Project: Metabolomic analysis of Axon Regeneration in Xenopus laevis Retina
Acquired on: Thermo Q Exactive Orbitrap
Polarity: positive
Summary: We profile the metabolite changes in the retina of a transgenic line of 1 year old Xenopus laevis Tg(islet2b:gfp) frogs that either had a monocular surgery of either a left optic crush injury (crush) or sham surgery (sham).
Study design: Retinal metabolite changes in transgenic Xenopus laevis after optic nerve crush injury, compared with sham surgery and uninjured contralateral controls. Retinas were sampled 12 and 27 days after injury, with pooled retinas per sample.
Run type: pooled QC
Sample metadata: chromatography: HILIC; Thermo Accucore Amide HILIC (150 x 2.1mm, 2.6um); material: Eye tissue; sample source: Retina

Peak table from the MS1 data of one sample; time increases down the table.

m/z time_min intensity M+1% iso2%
208.1178 0.61 4.6e5 - -
368.1771 0.61 4.6e5 - -
310.2218 0.61 4.6e5 - -
157.1336 0.61 4.5e5 - -
600.4671 0.61 4.4e5 - -
376.3570 0.61 4.4e5 - -
378.1975 0.61 4.3e5 - -
457.1325 0.61 4.3e5 - -
460.3112 0.61 4.3e5 - -
766.5294 0.64 8.8e4 - -
284.3240 0.66 3.5e5 - -
378.3570 0.66 2.5e5 - -
114.0664 0.66 2.4e5 - -
482.4040 0.66 2.2e5 - -
193.1432 0.66 2.0e5 - -
224.1852 0.66 1.9e5 - -
420.3310 0.66 1.8e5 - -
355.2875 0.66 1.6e5 - -
82.0531 0.66 1.6e5 - -
278.2322 0.66 1.6e5 - -
701.4229 0.66 1.5e5 - -
594.3751 0.66 1.5e5 - -
97.0400 0.66 1.5e5 - -
252.2164 0.66 1.5e5 - -
241.1834 0.66 1.4e5 - -
789.3219 0.66 1.4e5 - -
106.0865 0.66 1.4e5 - -
622.4419 0.66 1.3e5 - -
448.3621 0.66 1.3e5 - -
639.4055 0.66 1.2e5 - -
233.1744 0.66 1.2e5 - -
517.3918 0.66 1.2e5 - -
452.3936 0.66 1.1e5 - -
556.4407 0.66 1.0e5 - -
87.7024 0.66 1.0e5 - -
138.0661 0.66 1.0e5 - -
87.7020 0.66 9.9e4 - -
372.2584 0.76 2.4e5 - -
516.3885 0.80 1.5e5 - -
654.3970 0.81 7.4e5 - -
296.2427 0.81 6.8e5 - -
240.1802 0.81 6.5e5 - -
444.3308 0.81 5.9e5 30 -
284.2064 0.81 5.1e5 - -
322.1350 0.81 4.6e5 - -
709.5140 0.81 4.5e5 - -
284.3214 0.81 4.5e5 - -
328.2324 0.81 3.5e5 - -
742.4493 0.81 3.4e5 28 -
577.4132 0.81 3.3e5 - -
130.1590 0.81 3.3e5 - -
736.5420 0.81 3.2e5 54 -
612.3675 0.81 3.1e5 - -
250.2010 0.81 2.3e5 - -
355.1240 0.81 2.0e5 - -
403.1930 0.81 1.9e5 - -
786.4753 0.81 1.8e5 24 -
700.4196 0.81 1.5e5 - -
479.2959 0.81 1.4e5 - -
547.4023 0.81 1.3e5 - -
657.3968 0.81 1.2e5 - -
753.5182 0.81 1.1e5 - -
148.0967 0.81 9.6e4 - -
87.6994 0.81 9.5e4 - -
679.4806 0.81 8.1e4 - -
569.3449 0.81 7.8e4 - -
432.2789 0.83 1.2e6 - -
532.3833 0.83 1.2e6 27 -
488.3570 0.83 1.1e6 32 -
620.4360 0.83 9.7e5 - -
566.3447 0.83 9.3e5 35 -
522.3187 0.83 8.9e5 33 -
664.4621 0.83 6.2e5 - -
520.3322 0.83 5.5e5 18 -
611.3741 0.83 2.8e5 - -
536.3646 0.83 2.5e5 - -
941.5382 0.83 2.5e5 44 -
474.2911 0.83 2.1e5 - -
477.3093 0.83 1.6e5 - -
591.4287 0.83 1.4e5 - -
268.2115 0.85 1.4e6 - -
256.1751 0.85 1.3e6 - -
579.1608 0.85 1.1e6 38 -
215.1252 0.85 9.1e5 - -
195.1226 0.85 8.5e5 - -
558.1820 0.85 8.1e5 - -
338.1493 0.85 7.6e5 - -
326.2532 0.85 7.2e5 - -
284.3396 0.85 6.0e5 - -
281.0999 0.85 5.9e5 - -
313.1980 0.85 5.8e5 - -
196.2058 0.85 5.7e5 - -
322.2948 0.85 5.6e5 - -
336.3103 0.85 4.9e5 - -
391.1929 0.85 4.8e5 - -
262.1339 0.85 4.5e5 - -
114.1279 0.85 3.9e5 - -
374.3412 0.85 3.9e5 - -
302.2840 0.85 3.9e5 - -
400.3052 0.85 3.9e5 - -
239.1486 0.85 3.8e5 - -
341.2658 0.85 3.7e5 - -
141.1022 0.85 3.7e5 - -
434.2662 0.85 3.6e5 - -
332.2120 0.85 3.5e5 - -
270.3151 0.85 3.5e5 - -
421.0476 0.85 2.9e5 - -
271.1512 0.85 2.8e5 - -
389.2504 0.85 2.5e5 - -
502.3726 0.85 2.5e5 - -
347.1672 0.85 2.4e5 - -
259.1513 0.85 2.4e5 - -
118.1228 0.85 2.3e5 - -
82.0531 0.85 2.2e5 - -
153.1386 0.85 2.2e5 - -
172.1695 0.85 2.2e5 - -
114.1110 0.85 2.2e5 - -
512.0884 0.85 2.0e5 - -
97.0765 0.85 2.0e5 - -
349.3289 0.85 1.9e5 - -
321.2923 0.85 1.8e5 - -
368.2887 0.85 1.8e5 - -
510.2902 0.85 1.3e5 - -
278.0669 0.88 5.9e5 35 -
537.3392 0.90 1.5e6 30 -
409.1830 0.90 1.4e6 19 -
146.9803 0.90 1.4e6 - -
371.0918 0.90 1.4e6 21 -
449.2868 0.90 1.4e6 20 -
321.1307 0.90 1.3e6 - -
483.2479 0.90 1.2e6 22 19
146.1175 0.90 1.2e6 - -
597.3394 0.90 1.2e6 35 -
385.2920 0.90 1.2e6 - -
527.2741 0.90 1.1e6 22 32
576.4096 0.90 1.1e6 - -
127.1231 0.90 1.1e6 - -
453.2091 0.90 1.1e6 - -
318.2788 0.90 1.1e6 26 -
380.3366 0.90 1.0e6 20 -
495.0900 0.90 1.0e6 - -
587.2743 0.90 1.0e6 25 39
610.3711 0.90 1.0e6 - -
437.2353 0.90 1.0e6 19 -
675.3265 0.90 1.0e6 47 26
553.3131 0.90 9.8e5 30 -
87.0922 0.90 9.2e5 - -
326.3777 0.90 9.1e5 22 -
581.3654 0.90 9.1e5 33 -
314.3049 0.90 9.0e5 - -
366.3210 0.90 8.8e5 - -
277.1047 0.90 8.6e5 - -
631.3003 0.90 8.6e5 36 35
212.1491 0.90 8.5e5 - -
641.3656 0.90 8.3e5 36 -
615.3266 0.90 8.2e5 33 33
476.3060 0.90 8.1e5 - -
449.3480 0.90 8.1e5 - -
571.3002 0.90 8.0e5 30 -
313.3208 0.90 7.8e5 - -
348.3257 0.90 7.8e5 - -
421.2320 0.90 7.7e5 - -
320.2889 0.90 7.6e5 - -
270.2789 0.90 7.6e5 - -
444.3079 0.90 7.6e5 - -
95.0608 0.90 7.6e5 - -
312.2893 0.90 7.5e5 - -
167.1542 0.90 7.5e5 - -
296.2945 0.90 7.4e5 - -
376.2586 0.90 7.3e5 - -
509.2871 0.90 7.0e5 - -
659.5827 0.90 6.9e5 58 -
497.2352 0.90 6.9e5 - -
685.3918 0.90 6.9e5 45 -
139.1229 0.90 6.7e5 - -
405.0529 0.90 6.7e5 - -
625.3916 0.90 6.5e5 35 -
444.3380 0.90 6.5e5 - -
434.3120 0.90 6.4e5 - -
88.1126 0.90 6.4e5 - -
425.2868 0.90 6.2e5 - -
405.2606 0.90 6.1e5 - -
478.2925 0.90 6.1e5 - -
123.0793 0.90 6.1e5 - -
511.0852 0.90 6.1e5 - -
543.2481 0.90 6.0e5 - -
141.1385 0.90 5.9e5 - -
481.2614 0.90 5.9e5 - -
439.2218 0.90 5.8e5 - -
320.2944 0.90 5.8e5 - -
698.4234 0.90 5.7e5 48 -
489.3184 0.90 5.7e5 - -
366.2918 0.90 5.4e5 - -
164.0397 0.90 5.4e5 - -
475.3027 0.90 5.3e5 - -
242.2840 0.90 5.3e5 - -
285.2898 0.90 5.2e5 - -
368.4247 0.90 5.0e5 - -
355.2815 0.90 4.9e5 - -
507.3287 0.90 4.9e5 - -
121.0164 0.90 4.8e5 - -
659.3525 0.90 4.8e5 - -
551.3549 0.90 4.8e5 - -
416.3058 0.90 4.6e5 - -
447.3827 0.90 4.6e5 - -
415.2182 0.90 4.6e5 - -
459.3078 0.90 4.6e5 - -
285.3277 0.90 4.5e5 - -
474.3479 0.90 4.5e5 - -
533.3445 0.90 4.4e5 - -
330.3151 0.90 4.3e5 - -
719.3527 0.90 4.3e5 - -
312.3622 0.90 4.2e5 - -
463.3023 0.90 4.2e5 - -
541.2617 0.90 4.1e5 - -
295.0785 0.90 4.1e5 - -
703.3786 0.90 4.0e5 - -
233.0784 0.90 4.0e5 - -
773.4930 0.90 4.0e5 - -
611.3554 0.90 4.0e5 - -
708.4885 0.90 3.9e5 - -
669.4177 0.90 3.9e5 - -
465.2610 0.90 3.9e5 - -
499.2217 0.90 3.9e5 - -
158.1539 0.90 3.8e5 - -
270.2426 0.90 3.7e5 - -
501.3755 0.90 3.7e5 - -
540.3737 0.90 3.6e5 - -
289.1408 0.90 3.6e5 - -
431.2765 0.90 3.6e5 - -
91.0545 0.90 3.6e5 - -
303.1412 0.90 3.5e5 - -
496.4201 0.90 3.4e5 - -
473.2509 0.90 3.4e5 - -
567.3290 0.90 3.4e5 - -
400.2535 0.90 3.4e5 - -
545.2453 0.90 3.3e5 - -
621.4392 0.90 3.3e5 - -
479.0951 0.90 3.3e5 - -
228.2321 0.90 3.3e5 - -
205.0738 0.90 3.2e5 - -
155.1542 0.90 3.2e5 - -
228.1017 0.90 3.2e5 - -
457.3494 0.90 3.2e5 - -
272.2944 0.90 3.2e5 - -
413.3232 0.90 3.1e5 - -
71.0822 0.90 3.0e5 - -
524.3155 0.90 2.9e5 - -
639.4069 0.90 2.9e5 - -
90.9772 0.90 2.9e5 - -
402.2902 0.90 2.9e5 - -
568.3414 0.90 2.9e5 - -
417.2607 0.90 2.9e5 - -
327.2502 0.90 2.9e5 - -
545.3293 0.90 2.8e5 - -
597.1308 0.90 2.8e5 - -
508.3325 0.90 2.8e5 - -
655.3810 0.90 2.7e5 - -
186.1851 0.90 2.7e5 - -
254.2840 0.90 2.7e5 - -
763.3786 0.90 2.6e5 - -
445.2925 0.90 2.6e5 - -
347.1827 0.90 2.6e5 - -
453.3245 0.90 2.5e5 - -
155.1178 0.90 2.4e5 - -
540.4464 0.90 2.4e5 - -
458.3463 0.90 2.4e5 - -
729.4177 0.90 2.4e5 - -
116.1072 0.90 2.4e5 - -
504.3372 0.90 2.3e5 - -
699.4076 0.90 2.2e5 - -
713.4439 0.90 2.2e5 - -
252.1439 0.90 2.2e5 - -
245.1357 0.90 2.2e5 - -
655.4002 0.90 2.1e5 - -
403.0816 0.90 2.1e5 - -
102.0553 0.90 2.1e5 - -
334.2867 0.90 2.0e5 - -
214.2164 0.90 2.0e5 - -
747.4045 0.90 2.0e5 - -
144.1383 0.90 1.9e5 - -
569.3134 0.90 1.9e5 - -
340.0858 0.90 1.9e5 - -
441.1763 0.90 1.8e5 - -
946.7754 0.90 1.8e5 - -
608.3844 0.90 1.8e5 - -
339.1199 0.90 1.7e5 - -
433.2798 0.92 3.3e5 - -
576.3311 0.92 3.2e5 - -
564.3581 0.92 3.0e5 - -
510.4360 0.92 2.8e5 - -
497.1805 0.92 2.6e5 - -
280.1905 0.92 2.5e5 - -
656.3939 0.92 2.0e5 - -
121.9746 0.94 3.1e5 - -
81.9884 0.94 2.6e5 - -
407.0496 0.94 2.3e5 - -
498.3994 0.95 1.4e6 28 -
452.3213 0.95 1.3e6 - -
468.3890 0.95 1.3e6 24 -
125.1074 0.95 1.3e6 - -
396.3316 0.95 1.3e6 24 -
401.2870 0.95 1.3e6 - -
512.4153 0.95 1.3e6 23 -
531.3862 0.95 1.2e6 - -
414.2149 0.95 1.2e6 - -
570.4570 0.95 1.1e6 30 -
440.3577 0.95 1.1e6 22 -
228.2684 0.95 1.0e6 - -
277.0775 0.95 1.0e6 - -
371.2763 0.95 1.0e6 - -
173.1073 0.95 1.0e6 - -
867.5247 0.95 1.0e6 57 -
445.3129 0.95 9.7e5 25 -
484.3838 0.95 9.6e5 26 -
164.0399 0.95 9.2e5 - -
542.4257 0.95 9.1e5 - -
132.0033 0.95 8.7e5 - -
680.4796 0.95 8.6e5 45 -
708.5107 0.95 8.2e5 - -
352.3053 0.95 8.1e5 - -
503.3548 0.95 8.1e5 30 -
81.0453 0.95 8.0e5 - -
556.4413 0.95 7.4e5 43 -
278.1172 0.95 7.3e5 - -
208.1179 0.95 7.2e5 - -
284.2131 0.95 7.1e5 - -
473.2641 0.95 7.1e5 23 -
517.3705 0.95 6.9e5 39 -
528.4101 0.95 6.8e5 - -
489.3392 0.95 6.7e5 35 -
221.0741 0.95 6.6e5 - -
317.0489 0.95 6.0e5 - -
575.4123 0.95 6.0e5 - -
299.3055 0.95 5.9e5 - -
503.3340 0.95 5.9e5 - -
614.4829 0.95 5.8e5 36 -
146.0188 0.95 5.8e5 - -
357.2607 0.95 5.5e5 - -
415.2109 0.95 5.5e5 39 -
245.1105 0.95 5.5e5 - -
600.4676 0.95 5.4e5 - -
586.4518 0.95 5.2e5 - -
408.3679 0.95 5.2e5 - -
547.3601 0.95 5.2e5 - -
319.2952 0.95 5.1e5 - -
277.0825 0.95 5.0e5 - -
603.3221 0.95 4.9e5 - -
206.0764 0.95 4.9e5 - -
206.0787 0.95 4.8e5 - -
526.3581 0.95 4.7e5 - -
350.3260 0.95 4.7e5 - -
698.5349 0.95 4.7e5 46 -
590.4253 0.95 4.7e5 - -
411.1615 0.95 4.5e5 - -
481.1493 0.95 4.5e5 - -
339.1522 0.95 4.5e5 - -
271.2741 0.95 4.4e5 - -
452.3940 0.95 4.4e5 - -
457.1493 0.95 4.3e5 - -
422.3834 0.95 4.3e5 - -
466.4098 0.95 4.3e5 - -
100.1125 0.95 4.2e5 - -
519.3291 0.95 4.1e5 - -
338.2604 0.95 4.0e5 - -
349.2733 0.95 4.0e5 - -
548.3001 0.95 4.0e5 - -
546.3990 0.95 3.9e5 - -
283.1259 0.95 3.8e5 - -
308.0275 0.95 3.8e5 - -
295.0879 0.95 3.7e5 - -
525.2876 0.95 3.6e5 - -
281.1104 0.95 3.6e5 - -
580.3309 0.95 3.6e5 - -
206.1022 0.95 3.5e5 - -
265.0791 0.95 3.5e5 - -
111.0920 0.95 3.5e5 - -
505.3132 0.95 3.3e5 - -
634.4517 0.95 3.2e5 - -
591.3864 0.95 3.2e5 - -
297.1054 0.95 3.1e5 - -
269.1104 0.95 3.1e5 - -
461.2862 0.95 3.1e5 - -
496.0934 0.95 3.0e5 - -
595.3811 0.95 3.0e5 - -
577.2065 0.95 3.0e5 - -
367.1041 0.95 2.9e5 - -
447.2459 0.95 2.9e5 - -
224.1854 0.95 2.9e5 - -
258.2788 0.95 2.8e5 - -
319.1820 0.95 2.8e5 - -
573.2971 0.95 2.8e5 - -
563.3554 0.95 2.7e5 - -
307.0784 0.95 2.7e5 - -
165.0479 0.95 2.7e5 - -
678.4778 0.95 2.6e5 - -
313.0823 0.95 2.6e5 - -
549.3394 0.95 2.5e5 - -
249.1054 0.95 2.5e5 - -
91.0546 0.95 2.5e5 - -
